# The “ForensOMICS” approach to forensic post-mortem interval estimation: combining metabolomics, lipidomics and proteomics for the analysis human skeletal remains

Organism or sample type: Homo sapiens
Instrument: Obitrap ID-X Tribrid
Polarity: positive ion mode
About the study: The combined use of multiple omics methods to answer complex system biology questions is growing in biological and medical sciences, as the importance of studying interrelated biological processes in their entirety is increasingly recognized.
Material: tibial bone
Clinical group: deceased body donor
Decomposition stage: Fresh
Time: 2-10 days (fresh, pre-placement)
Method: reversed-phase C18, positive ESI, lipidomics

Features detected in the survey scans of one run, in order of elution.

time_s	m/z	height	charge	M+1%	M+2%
587	918.7741	8.3e5	1	60	-
587	890.7409	4.4e5	1	72	-
587	944.7903	4.3e5	-	-	-
587	722.5266	3.7e5	-	-	-
587	966.8009	3.6e5	-	-	-
587	705.5017	3.4e5	1	67	-
587	905.6941	3.3e5	-	-	-
587	713.0089	2.6e5	-	-	-
587	963.7763	2.5e5	-	-	-
589	917.7182	6.8e5	-	-	-
589	583.4095	2.8e5	-	-	-
589	703.5639	9.2e5	1	52	-
589	369.3518	7.7e5	1	25	-
589	977.8188	5.7e5	-	-	-
589	388.2545	5.2e5	-	-	-
589	663.5704	3.5e5	-	-	-
589	962.7764	3.4e5	-	-	-
589	945.7913	3.2e5	-	-	-
589	612.7607	2.9e5	-	-	-
589	554.4255	2.8e5	-	-	-
589	723.5300	2.6e5	-	-	-
589	497.3873	2.4e5	-	-	-
590	794.6856	1.1e6	-	-	-
590	858.7166	9.4e5	1	68	-
590	1010.8527	8.9e5	-	-	-
590	684.6131	6.6e5	1	43	-
590	923.7720	5.2e5	-	-	-
590	834.6776	4.7e5	1	52	-
590	470.3502	4.1e5	-	-	-
590	616.9589	3.9e5	-	-	-
590	876.7629	2.7e5	-	-	-
590	629.5472	2.5e5	-	-	-
590	848.7320	8.9e5	1	56	-
590	656.5816	6.5e5	1	43	-
590	598.5761	5.7e5	1	42	-
590	911.7464	5.1e5	-	-	-
590	651.4550	2.8e5	-	-	-
590	603.5319	2.8e5	-	-	-
591	820.7012	7.1e5	1	69	-
591	965.7158	2.4e5	-	-	-
592	624.5917	1.1e6	1	51	-
592	738.5977	3.5e5	-	-	-
592	990.7965	3.3e5	-	-	-
592	607.7631	3.0e5	-	-	-
592	692.6606	2.9e5	-	-	-
592	666.1309	2.8e5	-	-	-
592	607.5656	2.5e5	-	-	-
593	906.2574	9.1e5	1	83	77
593	910.7492	8.0e5	-	-	-
593	1009.8416	6.3e5	-	-	-
593	858.6008	6.1e5	-	-	-
593	677.6911	5.4e5	1	51	-
593	923.6362	4.4e5	-	-	-
593	622.4397	3.7e5	-	-	-
593	902.7802	3.6e5	1	78	-
593	539.3837	3.5e5	-	-	-
593	660.5152	2.8e5	-	-	-
593	1141.8204	2.5e5	-	-	-
593	577.7434	6.5e5	-	-	-
593	981.7918	6.4e5	-	-	-
593	668.9830	2.6e5	-	-	-
593	651.1199	2.6e5	-	-	-
594	953.7589	4.5e5	-	-	-
594	959.7282	3.2e5	-	-	-
594	844.5855	3.1e5	-	-	-
595	884.7326	1.1e6	1	52	-
595	1036.8726	9.0e5	1	57	-
595	936.7643	4.9e5	-	-	-
595	987.7802	4.1e5	-	-	-
595	534.3869	4.0e5	-	-	-
595	651.6748	3.8e5	-	-	-
595	448.3376	2.7e5	-	-	-
595	628.5986	2.6e5	-	-	-
596	979.7755	2.8e5	-	-	-
596	667.6707	1.2e6	1	61	-
596	980.7889	1.1e6	-	-	-
596	874.7478	7.1e5	1	63	-
596	952.7582	6.5e5	-	-	-
596	674.6437	5.4e5	1	55	-
596	1011.8570	5.2e5	1	61	-
596	1013.7972	3.9e5	1	85	-
596	519.3767	3.9e5	-	-	-
596	583.4096	3.1e5	-	-	-
596	921.7943	3.0e5	-	-	-
596	1006.8053	2.7e5	-	-	-
597	883.6980	1.3e6	1	52	-
597	995.8647	1.2e6	-	-	-
597	1008.8382	9.2e5	-	-	-
597	900.7637	3.8e5	1	58	-
597	857.6819	3.3e5	-	-	-
597	946.1521	2.8e5	-	-	-
597	899.6724	2.7e5	-	-	-
597	971.7879	6.6e5	-	-	-
597	769.6732	2.7e5	-	-	-
598	725.6262	2.6e5	-	-	-
598	1022.8850	4.9e5	-	-	-
598	682.5970	3.8e5	-	-	-
598	665.7960	2.6e5	-	-	-
599	696.5919	6.5e5	1	50	-
599	796.6975	4.4e5	1	59	-
599	563.7368	3.2e5	-	-	-
599	612.4261	2.4e5	-	-	-
599	736.6437	5.1e5	1	50	-
600	822.7166	1.4e6	1	58	-
600	925.6878	5.7e5	1	56	-
600	724.6234	4.8e5	-	-	-
600	469.3612	2.4e5	-	-	-
600	510.4361	5.6e5	-	-	-
600	768.6700	5.1e5	-	-	-
600	996.8687	4.3e5	-	-	-
600	815.0766	3.2e5	-	-	-
600	801.6955	3.1e5	-	-	-
600	700.5560	2.5e5	-	-	-
600	596.5091	2.5e5	-	-	-
600	660.5921	2.4e5	-	-	-
601	443.3354	2.7e5	-	-	-
601	554.4624	2.6e5	-	-	-
601	978.7731	3.1e5	-	-	-
602	972.8235	3.3e5	-	-	-
602	651.4551	2.8e5	-	-	-
602	952.7065	2.8e5	-	-	-
602	607.7633	2.8e5	-	-	-
602	644.6336	4.3e5	-	-	-
602	725.6068	3.1e5	-	-	-
602	487.3606	2.5e5	-	-	-
602	735.0218	2.4e5	-	-	-
604	795.6892	9.2e5	-	-	-
604	529.4612	8.6e5	1	33	-
604	664.5865	8.1e5	1	56	-
604	951.7034	4.6e5	-	-	-
604	698.6069	3.7e5	-	-	-
604	597.7507	3.4e5	-	-	-
604	636.4450	3.3e5	-	-	-
604	824.7246	2.7e5	-	-	-
604	545.4560	2.7e5	-	-	-
604	666.4648	2.5e5	-	-	-
604	473.3987	2.4e5	-	-	-
604	509.6985	2.4e5	-	-	-
605	997.8034	8.2e5	-	-	-
605	732.6277	3.9e5	1	71	-
605	762.6591	3.1e5	-	-	-
605	848.2904	1.3e6	1	49	27
605	867.7029	1.3e6	1	78	-
605	822.0712	6.6e5	-	-	-
605	734.6290	6.4e5	1	47	-
605	708.6134	5.7e5	1	67	-
605	736.6427	4.9e5	1	43	-
605	682.5974	4.7e5	1	46	-
605	726.6382	3.9e5	-	-	-
605	710.6265	3.4e5	-	-	-
605	973.8242	3.4e5	-	-	-
605	690.9961	2.7e5	-	-	-
605	945.6500	2.7e5	-	-	-
605	669.5600	2.6e5	-	-	-
605	968.1649	2.5e5	-	-	-
606	1016.8442	3.8e5	-	-	-
606	871.7560	3.4e5	-	-	-
606	837.0893	3.1e5	-	-	-
606	676.6590	2.5e5	-	-	-
608	870.7531	5.6e5	-	-	-
608	646.6484	3.3e5	-	-	-
608	843.7030	3.1e5	-	-	-
609	668.6545	7.0e5	1	50	-
609	963.7786	3.1e5	-	-	-
609	483.8781	2.5e5	-	-	-
610	990.8105	4.0e5	-	-	-
610	896.7697	3.5e5	1	65	-
610	877.6638	2.9e5	-	-	-
610	651.1205	2.8e5	-	-	-
610	422.3479	2.7e5	-	-	-
610	480.3897	2.5e5	-	-	-
610	1141.8205	2.4e5	-	-	-
610	866.7416	3.3e5	-	-	-
611	892.7575	1.1e6	1	64	-
611	622.4391	4.4e5	-	-	-
611	563.7368	2.9e5	-	-	-
612	620.6320	1.4e6	1	35	-
612	964.7937	1.3e6	-	-	-
612	920.7887	1.3e6	1	51	-
612	843.7291	1.2e6	-	-	-
612	844.7332	1.0e6	1	35	-
612	946.8060	9.4e5	1	68	-
612	666.6392	6.7e5	1	36	-
612	919.7791	4.8e5	-	-	-
612	910.7490	4.4e5	-	-	-
612	682.6892	3.0e5	-	-	-
612	658.6104	1.4e6	1	52	14
612	681.6861	3.9e5	-	-	-
612	645.5600	3.7e5	-	-	-
612	539.0493	3.5e5	-	-	-
612	583.4096	2.6e5	-	-	-
612	933.7098	2.5e5	-	-	-
614	981.2775	5.5e5	1	92	56
614	980.2762	4.8e5	-	-	-
616	936.7645	4.8e5	-	-	-
616	965.7964	1.0e6	-	-	-
616	708.6281	8.6e5	1	46	-
616	383.3312	4.2e5	-	-	-
616	576.4102	3.9e5	-	-	-
616	717.5199	3.3e5	-	-	-
